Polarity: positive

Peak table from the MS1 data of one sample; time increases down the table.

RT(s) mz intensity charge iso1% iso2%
314 123.042 2.4e1 - - -
314 655.186 1.7e1 - - -
315 105.030 3.7e1 - - -
315 333.211 1.8e1 - - -
315 141.958 2.5e1 - - -
316 149.017 1.6e1 - - -
316 110.015 1.4e1 - - -
316 111.979 1.6e1 - - -
317 550.222 3.7e1 - - -
317 546.033 1.8e1 - - -
317 383.130 1.3e1 - - -
318 588.072 7.6e1 1 31 -
318 592.034 7.3e1 1 29 -
318 1007.236 4.2e1 - - -
318 636.030 2.9e1 - - -
318 1499.364 2.0e1 - - -
318 876.128 1.5e1 - - -
318 1241.373 5.1e1 - - -
318 525.115 5.0e1 - - -
318 1531.260 4.6e1 - - -
318 989.201 2.8e1 - - -
319 689.191 3.9e1 - - -
319 1041.169 3.4e1 - - -
319 186.953 3.0e1 - - -
319 515.104 2.2e1 - - -
319 524.236 1.6e1 - - -
319 767.276 1.4e1 - - -
319 955.229 6.1e1 - - -
320 508.103 3.6e1 - - -
320 772.209 1.5e1 - - -
320 111.979 1.5e1 - - -
321 507.108 7.1e1 - - -
321 195.135 6.7e1 - - -
322 149.128 3.3e1 - - -
324 141.958 2.7e1 - - -
324 100.506 1.2e1 - - -
325 523.134 1.3e1 - - -
325 186.953 3.4e1 - - -
325 521.215 3.1e1 - - -
326 145.928 1.3e1 - - -
327 771.231 3.3e1 - - -
327 169.978 1.4e1 - - -
327 130.964 5.7e1 - - -
328 141.954 3.5e1 - - -
328 491.114 5.8e1 - - -
328 112.014 2.7e1 - - -
329 509.131 2.5e1 - - -
330 481.182 1.7e1 - - -
330 158.001 1.4e1 - - -
330 128.951 5.2e1 - - -
330 845.209 1.8e1 - - -
331 771.209 4.1e1 - - -
331 515.108 3.9e1 - - -
331 834.227 2.7e1 - - -
331 963.261 2.2e1 - - -
331 110.013 1.2e1 - - -
331 830.200 2.0e1 - - -
332 771.194 4.9e1 - - -
332 671.185 6.7e1 - - -
334 159.967 1.3e1 - - -
334 715.180 5.2e1 - - -
335 157.999 1.9e1 - - -
335 595.285 5.1e1 - - -
335 111.015 4.6e1 - - -
336 111.981 1.9e1 - - -
336 100.507 1.7e1 - - -
337 736.274 1.2e1 - - -
338 401.151 2.3e1 - - -
338 661.194 4.5e1 - - -
338 112.954 1.8e1 - - -
338 156.961 1.3e1 - - -
339 112.014 2.1e1 - - -
340 128.949 5.7e1 - - -
340 429.107 3.7e1 - - -
341 186.952 3.9e1 - - -
341 823.183 1.6e1 - - -
342 186.956 4.3e1 - - -
342 169.974 1.7e1 - - -
343 491.126 1.5e1 - - -
344 493.127 4.6e1 - - -
344 139.982 1.5e1 - - -
346 143.954 1.3e1 - - -
347 429.986 1.8e1 - - -
347 331.077 7.5e1 - - -
349 659.144 5.2e1 - - -
349 666.209 1.9e1 - - -
349 159.957 1.4e1 - - -
349 130.965 4.7e1 - - -
349 158.008 1.5e1 - - -
350 741.195 1.3e1 - - -
350 171.988 1.2e1 - - -
351 112.011 2.7e1 - - -
352 113.962 6.8e1 - - -
352 141.957 4.8e1 - - -
352 227.017 2.9e1 - - -
352 213.142 1.9e1 - - -
353 112.959 1.9e1 - - -
353 100.508 1.4e1 - - -
354 121.024 3.0e1 - - -
354 237.950 6.7e1 - - -
354 139.034 5.0e1 - - -
354 775.188 5.0e1 - - -
355 110.016 1.9e1 - - -
355 157.997 1.3e1 - - -
355 278.973 1.3e1 - - -
356 358.137 4.4e1 - - -
356 186.953 4.2e1 - - -
356 111.981 1.9e1 - - -
356 341.129 2.8e1 - - -
356 867.243 1.3e1 - - -
357 1027.331 1.8e1 - - -
357 115.966 1.8e1 - - -
357 1464.096 3.5e1 - - -
357 1469.328 2.3e1 - - -
358 746.199 2.2e1 - - -
358 1464.804 1.7e1 - - -
360 111.977 1.7e1 - - -
360 169.977 1.5e1 - - -
361 799.251 1.6e1 - - -
361 141.953 3.2e1 - - -
363 157.998 1.3e1 - - -
363 353.083 3.4e1 - - -
363 777.226 2.0e1 - - -
364 1048.480 2.1e1 - - -
364 114.965 1.2e1 - - -
364 681.160 3.7e1 - - -
364 271.188 1.6e1 - - -
364 497.131 1.6e1 - - -
366 761.163 2.8e1 - - -
366 527.145 3.5e1 - - -
367 671.188 6.6e1 - - -
368 629.120 7.3e1 1 42 -
368 130.964 6.5e1 - - -
368 100.505 1.5e1 - - -
368 711.183 4.4e1 - - -
368 114.968 1.2e1 - - -
369 143.958 1.3e1 - - -
369 158.002 2.1e1 - - -
369 159.964 1.4e1 - - -
369 156.961 1.2e1 - - -
372 115.963 1.6e1 - - -
373 186.955 4.5e1 - - -
373 479.130 2.7e1 - - -
374 659.187 5.6e1 - - -
374 643.157 3.0e1 - - -
374 182.973 1.4e1 - - -
374 342.304 3.8e1 - - -
374 823.327 2.4e1 - - -
375 169.972 1.4e1 - - -
376 113.960 5.9e1 - - -
376 139.986 1.6e1 - - -
377 331.074 5.0e1 - - -
378 112.013 2.9e1 - - -
379 209.151 2.2e1 - - -
379 139.992 1.1e1 - - -
380 161.131 6.8e1 - - -
380 100.504 1.8e1 - - -
380 114.972 1.2e1 - - -
380 613.152 3.6e1 - - -
380 847.226 2.1e1 1 53 -
381 141.958 3.7e1 - - -
381 612.161 1.8e1 - - -
381 115.962 1.7e1 - - -
381 669.162 4.6e1 - - -
381 112.015 2.4e1 - - -
382 457.099 3.8e1 - - -
383 442.253 6.1e1 - - -
383 478.142 5.0e1 - - -
383 112.955 1.7e1 - - -
383 111.983 1.9e1 - - -
384 761.214 1.4e1 - - -
386 141.955 4.3e1 - - -
387 128.949 6.6e1 - - -
387 113.964 6.0e1 - - -
387 159.115 1.4e1 - - -
388 112.012 2.9e1 - - -
389 111.016 6.4e1 - - -
389 730.180 3.0e1 - - -
389 158.001 2.1e1 - - -
389 420.093 2.8e1 - - -
390 186.955 4.7e1 - - -
390 115.965 2.0e1 - - -
390 100.507 1.9e1 - - -
390 169.971 1.5e1 - - -
392 186.956 4.5e1 - - -
393 110.016 2.0e1 - - -
393 112.954 1.6e1 - - -
393 154.984 1.5e1 - - -
394 157.996 1.1e1 - - -
398 100.508 1.5e1 - - -
398 112.016 3.1e1 - - -
399 113.961 6.1e1 - - -
399 154.985 1.7e1 - - -
400 186.952 4.6e1 - - -
401 100.504 1.4e1 - - -
403 141.958 3.6e1 - - -
404 141.952 3.1e1 - - -
405 186.956 4.3e1 - - -
405 111.979 2.2e1 - - -
408 110.015 2.2e1 - - -
